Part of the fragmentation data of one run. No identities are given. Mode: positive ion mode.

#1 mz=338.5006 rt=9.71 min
5-20%: 84.0331, 70.0134, 130.0485, 217.1101, 274.9576
20-50%: 147.0783, 129.0645
50-100%: 110.0297, 244.1440, 292.9687

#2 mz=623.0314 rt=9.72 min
5-20%: 475.9875, 455.9819, 393.9631, 415.9647, 413.9684, 541.0065
20-50%: 477.9823, 558.0131
50-100%: 623.0321, 540.0035

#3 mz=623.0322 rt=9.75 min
5-20%: 475.9888, 393.9601, 455.9799, 413.9666, 415.9632, 541.0052
20-50%: 477.9840, 558.0157
50-100%: 623.0323, 540.0027

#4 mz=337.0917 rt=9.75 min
5-20%: 98.9312, 120.0410
20-50%: 244.1441, 70.0137, 147.0786, 129.0649, 84.0334, 130.0483
50-100%: 110.0296, 292.9692

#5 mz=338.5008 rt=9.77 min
5-20%: 130.0488, 217.1079, 84.0334
20-50%: 147.0780, 129.0644, 292.9692, 70.0137, 266.1420
50-100%: 110.0297, 244.1445

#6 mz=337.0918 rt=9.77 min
5-20%: 84.0329, 130.0489, 98.9312, 274.9568
20-50%: 244.1438, 292.9687, 147.0779, 129.0644, 70.0137
50-100%: 110.0297

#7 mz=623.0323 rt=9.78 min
5-20%: 475.9878, 393.9607, 455.9814, 413.9681, 331.9399, 415.9637
20-50%: 477.9838, 558.0139
50-100%: 623.0312, 540.0029

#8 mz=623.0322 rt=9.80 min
5-20%: 393.9612, 475.9884, 455.9804, 413.9682, 415.9625, 331.9407
20-50%: 558.0139, 477.9848
50-100%: 623.0319, 540.0035

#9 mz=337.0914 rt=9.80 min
5-20%: 130.0486, 120.0416, 266.1414
20-50%: 244.1449, 292.9675, 129.0650, 70.0136, 147.0782, 84.0336
50-100%: 110.0296

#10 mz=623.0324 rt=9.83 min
5-20%: 475.9867, 393.9608, 415.9641, 455.9800, 413.9687, 541.0050
20-50%: 477.9838, 558.0142
50-100%: 623.0321, 540.0040

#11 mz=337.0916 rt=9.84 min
5-20%: 129.0645, 120.0404, 215.9607
20-50%: 244.1445, 70.0139, 84.0329, 292.9689, 147.0786, 130.0492
50-100%: 110.0298

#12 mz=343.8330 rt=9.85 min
5-20%: 231.1025, 258.9651
20-50%: 147.0765, 244.1449, 84.0340, 120.0411, 129.0658, 341.1682, 70.0145
50-100%: 110.0296

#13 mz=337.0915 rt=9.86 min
5-20%: 129.0645, 215.9600, 84.0333, 120.0414
20-50%: 244.1447, 147.0782, 130.0486, 292.9692, 70.0136
50-100%: 110.0295

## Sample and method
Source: Paenibacillus peoriae
MS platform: impact HD
Preparation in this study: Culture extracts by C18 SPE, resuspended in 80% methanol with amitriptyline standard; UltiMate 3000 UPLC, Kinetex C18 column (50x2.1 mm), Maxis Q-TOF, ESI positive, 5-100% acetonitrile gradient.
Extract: methanol
Setting: growth temperature 30 C
Strain: DSM 8320
Medium: DSMZ medium 1
Study: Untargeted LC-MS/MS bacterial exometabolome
